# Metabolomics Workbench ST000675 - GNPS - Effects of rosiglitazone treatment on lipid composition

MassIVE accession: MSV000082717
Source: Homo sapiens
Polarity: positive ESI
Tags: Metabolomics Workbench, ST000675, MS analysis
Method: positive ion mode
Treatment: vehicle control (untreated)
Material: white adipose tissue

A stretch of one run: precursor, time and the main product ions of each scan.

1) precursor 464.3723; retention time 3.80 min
74.098 | 0.23
74.108 | 0.04
165.033 | 0.04
165.089 | 0.06
207.036 | 0.05
381.207 | 0.07
429.088 | 0.05
431.095 | 0.24
447.100 | 0.13
464.376 | 1.00

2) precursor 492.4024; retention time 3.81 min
57.081 | 0.07
101.117 | 0.16
102.092 | 0.05
102.129 | 1.00
251.043 | 0.30
307.108 | 0.44
363.170 | 0.96
369.008 | 0.06
383.031 | 0.27
397.075 | 0.09
409.233 | 0.16
411.100 | 0.39
415.318 | 0.20
419.232 | 0.45
419.255 | 0.06
457.173 | 0.08
475.168 | 0.06
475.295 | 0.90
475.322 | 0.04
492.399 | 0.75

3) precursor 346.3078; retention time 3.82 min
98.984 | 0.42
174.992 | 0.21
176.991 | 0.08
251.003 | 0.15
252.993 | 0.27
311.290 | 0.20
329.006 | 1.00
329.078 | 0.18
346.307 | 0.24

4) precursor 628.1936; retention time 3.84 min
207.030 | 0.13
223.065 | 0.27
241.072 | 0.05
266.997 | 0.30
281.051 | 0.26
297.079 | 0.09
341.018 | 0.31
355.070 | 1.00
371.099 | 0.99
429.090 | 0.19
445.101 | 0.05
445.123 | 0.17
593.160 | 0.09
611.162 | 0.06
628.194 | 0.99

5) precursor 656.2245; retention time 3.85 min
527.180 | 0.14
638.336 | 0.36
656.224 | 1.00

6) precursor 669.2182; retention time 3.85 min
59.065 | 0.04
59.072 | 0.05
128.955 | 0.06
413.270 | 0.13
502.934 | 0.09
544.988 | 0.15
669.225 | 1.00

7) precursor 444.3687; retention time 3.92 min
173.108 | 0.19
185.116 | 0.11
199.071 | 0.06
311.259 | 0.18
315.189 | 0.11
383.975 | 0.04
399.327 | 0.17
409.325 | 1.00
427.294 | 0.09
427.307 | 0.13
427.376 | 0.09

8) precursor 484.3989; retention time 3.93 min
401.290 | 0.12
426.254 | 0.03
435.344 | 0.26
435.389 | 0.03
443.339 | 0.33
484.395 | 1.00

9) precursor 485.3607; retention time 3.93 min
320.908 | 0.01
485.359 | 1.00

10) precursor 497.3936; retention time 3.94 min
413.260 | 0.33
415.263 | 0.98
437.066 | 0.26
497.390 | 1.00

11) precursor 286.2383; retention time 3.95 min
59.062 | 0.10
59.071 | 0.04
95.090 | 0.08
141.125 | 0.13
167.100 | 0.07
173.132 | 0.11
201.065 | 0.08
215.180 | 0.24
223.129 | 0.04
226.113 | 0.12
251.201 | 0.29
269.138 | 0.05
269.209 | 1.00
286.238 | 0.35

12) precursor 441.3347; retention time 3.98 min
88.113 | 0.48
177.120 | 0.45
383.300 | 0.67
383.320 | 1.00

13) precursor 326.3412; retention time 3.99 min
57.041 | 0.02
88.112 | 0.05
102.094 | 0.03
225.125 | 0.02
256.265 | 0.14
267.175 | 0.04
273.190 | 0.06
281.092 | 0.01
291.190 | 0.03
309.228 | 0.24
309.279 | 0.04
326.341 | 1.00

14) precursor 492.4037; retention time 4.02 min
101.109 | 0.07
102.131 | 1.00
251.044 | 0.31
307.106 | 0.11
363.176 | 0.53
415.318 | 0.09
419.245 | 0.40
475.293 | 0.58
492.404 | 0.63

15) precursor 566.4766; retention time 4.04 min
88.115 | 0.20
133.103 | 0.06
145.102 | 0.06
147.120 | 0.05
171.125 | 0.09
184.126 | 0.05
189.136 | 0.07
199.151 | 0.12
209.139 | 0.08
215.182 | 0.07
219.172 | 0.07
265.193 | 0.05
283.204 | 0.10
284.207 | 0.17
290.197 | 0.07
347.230 | 0.05
349.247 | 0.05
361.251 | 0.11
362.259 | 0.13
369.352 | 1.00
420.322 | 0.14
427.309 | 0.08
428.301 | 0.38
486.349 | 0.07
510.351 | 0.05
531.414 | 0.05
548.397 | 0.08
566.479 | 0.43

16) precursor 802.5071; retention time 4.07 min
59.065 | 0.05
184.069 | 0.03
617.510 | 0.09
802.516 | 1.00

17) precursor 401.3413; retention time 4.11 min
59.063 | 0.08
88.114 | 0.20
89.116 | 0.06
237.035 | 0.06
296.956 | 0.05
339.017 | 0.05
341.094 | 0.68
383.327 | 0.31
401.339 | 1.00

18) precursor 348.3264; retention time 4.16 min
98.989 | 0.38
113.064 | 0.26
121.049 | 0.10
139.006 | 0.16
174.998 | 0.09
176.989 | 0.23
253.001 | 0.35
254.997 | 0.21
286.044 | 0.07
331.002 | 0.57
331.023 | 0.14
331.158 | 0.12
348.326 | 1.00

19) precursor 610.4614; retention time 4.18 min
145.099 | 0.05
173.132 | 0.08
221.085 | 0.05
283.201 | 0.05
355.069 | 0.10
427.295 | 0.10
565.400 | 1.00
577.111 | 0.05
593.270 | 0.15
593.287 | 0.13
610.459 | 0.45

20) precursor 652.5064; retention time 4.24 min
88.113 | 0.28
128.951 | 0.01
261.103 | 0.03
312.322 | 0.02
321.144 | 0.02
607.283 | 0.06
608.221 | 0.03
635.377 | 0.04
652.507 | 1.00

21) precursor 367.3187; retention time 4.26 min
59.063 | 0.01
88.114 | 0.03
127.084 | 0.03
142.930 | 0.03
155.084 | 0.01
161.127 | 0.02
173.137 | 0.01
197.128 | 0.02
201.046 | 0.01
209.077 | 0.02
224.108 | 0.03
262.931 | 0.03
263.020 | 0.11
266.157 | 0.04
279.088 | 0.02
280.095 | 0.12
280.195 | 0.04
306.994 | 0.09
309.029 | 0.05
331.328 | 0.04
348.978 | 0.06
367.315 | 1.00

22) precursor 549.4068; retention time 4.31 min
119.083 | 0.03
133.103 | 0.07
145.103 | 0.08
183.113 | 0.03
279.156 | 0.06
317.102 | 0.07
361.267 | 0.02
429.310 | 0.10
489.275 | 0.03
490.250 | 0.03
549.408 | 1.00

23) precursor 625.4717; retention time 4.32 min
59.064 | 0.08
496.176 | 0.19
608.269 | 0.08
608.300 | 0.66
625.471 | 1.00

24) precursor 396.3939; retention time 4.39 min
59.064 | 0.91
338.334 | 0.14
396.395 | 1.00

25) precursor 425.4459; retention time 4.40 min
88.076 | 0.07
88.114 | 1.00

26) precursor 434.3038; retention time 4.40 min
144.078 | 0.01
171.104 | 0.01
172.074 | 0.01
173.079 | 0.01
175.095 | 0.01
188.101 | 0.02
201.111 | 0.01
216.137 | 0.13
216.159 | 0.02
334.185 | 0.02
378.246 | 0.15
417.159 | 0.07
419.269 | 0.03
419.287 | 0.06
434.305 | 1.00

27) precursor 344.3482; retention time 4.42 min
98.985 | 0.13
152.060 | 0.05
174.992 | 0.11
215.022 | 0.07
251.003 | 0.10
327.008 | 0.33
327.078 | 1.00
327.202 | 0.05
344.352 | 0.44

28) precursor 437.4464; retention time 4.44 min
71.088 | 0.07
88.114 | 0.14
100.114 | 0.22
149.023 | 0.68
150.026 | 0.34
167.039 | 0.23
256.958 | 0.06
279.162 | 0.14
280.130 | 0.06
280.157 | 0.10
364.230 | 0.05
365.216 | 0.24
365.232 | 0.71
377.283 | 0.19
381.239 | 0.07
381.264 | 0.41
392.286 | 1.00
419.342 | 0.08
420.176 | 0.17
420.315 | 0.27
437.450 | 0.27

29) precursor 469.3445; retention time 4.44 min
132.139 | 1.00
173.133 | 0.64
239.178 | 0.45
407.108 | 0.29

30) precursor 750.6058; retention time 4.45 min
184.068 | 0.11
413.265 | 1.00

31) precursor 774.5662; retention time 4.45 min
184.073 | 0.17
756.523 | 0.08
756.556 | 0.25
774.556 | 1.00

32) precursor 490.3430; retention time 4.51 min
249.081 | 0.05
305.133 | 0.10
361.187 | 0.33
361.199 | 0.12
417.245 | 0.12
417.268 | 0.22
473.316 | 1.00
490.349 | 0.05

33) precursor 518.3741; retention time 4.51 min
100.114 | 0.12
305.129 | 0.31
361.198 | 0.09
361.211 | 0.23
417.153 | 1.00
417.173 | 0.31
417.238 | 0.28
417.259 | 0.10
431.356 | 0.10
473.306 | 0.69
473.336 | 0.15
518.376 | 0.38

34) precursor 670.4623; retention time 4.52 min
227.123 | 0.03
505.338 | 0.08
566.206 | 0.21
597.228 | 0.09
624.318 | 0.09
625.410 | 0.27
653.289 | 0.18
670.468 | 1.00

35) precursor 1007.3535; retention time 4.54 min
315.057 | 0.01
463.055 | 0.01
479.060 | 0.01
479.083 | 0.02
479.103 | 0.01
621.305 | 0.02
643.303 | 0.06
895.202 | 0.02
895.230 | 0.27
895.272 | 0.02
951.264 | 0.07
951.299 | 0.26
1007.356 | 1.00

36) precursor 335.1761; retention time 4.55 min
159.080 | 0.12
243.179 | 0.23
271.204 | 0.51
279.116 | 0.08
283.142 | 0.04
283.154 | 0.08
335.174 | 1.00

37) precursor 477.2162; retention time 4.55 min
159.076 | 0.04
215.143 | 0.10
223.050 | 0.12
243.173 | 0.05
271.203 | 0.17
279.112 | 0.32
305.036 | 0.19
335.175 | 0.49
361.095 | 0.37
417.158 | 1.00

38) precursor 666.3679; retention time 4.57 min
509.182 | 0.12
565.246 | 0.08
621.309 | 0.98
666.365 | 1.00

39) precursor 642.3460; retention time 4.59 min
512.196 | 0.13
513.194 | 0.11
568.260 | 0.06
569.256 | 0.12
624.324 | 0.11
625.320 | 1.00
642.341 | 0.20

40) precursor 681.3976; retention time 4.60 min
279.114 | 0.04
335.177 | 0.06
453.122 | 0.07
509.184 | 0.29
565.246 | 0.22
621.308 | 1.00

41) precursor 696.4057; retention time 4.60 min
74.099 | 0.05
75.100 | 0.01
75.108 | 0.01
76.079 | 0.02
223.044 | 0.01
280.126 | 0.01
454.105 | 0.01
509.183 | 0.02
581.528 | 0.01
581.546 | 0.02
621.302 | 0.12
622.303 | 0.13
622.336 | 0.01
623.304 | 0.01
696.401 | 1.00

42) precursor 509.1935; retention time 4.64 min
57.074 | 0.05
141.069 | 0.07
205.042 | 0.10
223.051 | 0.84
241.061 | 0.10
279.113 | 0.17
297.125 | 0.07
397.060 | 0.22
453.121 | 1.00

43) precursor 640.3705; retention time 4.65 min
510.188 | 0.10
511.191 | 0.19
566.249 | 0.04
567.253 | 0.17
623.315 | 1.00

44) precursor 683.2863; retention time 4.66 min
509.187 | 0.05
510.190 | 0.10
511.194 | 0.15
566.245 | 0.06
567.248 | 0.09
621.303 | 0.07
622.310 | 0.29
623.314 | 1.00
683.288 | 0.06

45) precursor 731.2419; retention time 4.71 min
111.091 | 0.27
111.120 | 0.03
606.918 | 0.18
609.153 | 0.15
643.248 | 0.11
643.277 | 0.04
643.289 | 0.19
731.239 | 1.00

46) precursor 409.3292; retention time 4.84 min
79.056 | 0.10
149.023 | 0.73
150.023 | 0.31
165.091 | 0.41
251.158 | 0.09
261.182 | 0.04
391.046 | 0.22
392.288 | 0.59
409.328 | 1.00

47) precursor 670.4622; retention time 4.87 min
105.070 | 0.12
385.301 | 0.33
505.351 | 0.09
511.386 | 0.05
625.368 | 0.15
625.411 | 1.00

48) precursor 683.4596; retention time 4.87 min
409.249 | 0.05
493.396 | 0.04
494.375 | 0.04
510.191 | 0.06
511.192 | 0.06
567.260 | 0.23
622.294 | 0.06
622.335 | 0.08
623.315 | 0.94
666.321 | 0.04
683.461 | 1.00

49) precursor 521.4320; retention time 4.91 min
59.062 | 0.15
59.067 | 0.06
88.110 | 0.08
521.426 | 1.00

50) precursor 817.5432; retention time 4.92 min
163.110 | 0.06
179.107 | 0.09
219.174 | 0.22
346.176 | 0.02
364.184 | 0.03
470.221 | 0.08
470.240 | 0.03
526.292 | 0.09
582.352 | 0.06
632.326 | 0.12
688.395 | 0.44
744.456 | 0.22
800.517 | 0.17
817.544 | 1.00

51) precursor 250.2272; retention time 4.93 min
83.062 | 0.04
124.087 | 0.38
166.132 | 0.45
167.157 | 0.08
208.181 | 0.38
250.231 | 1.00
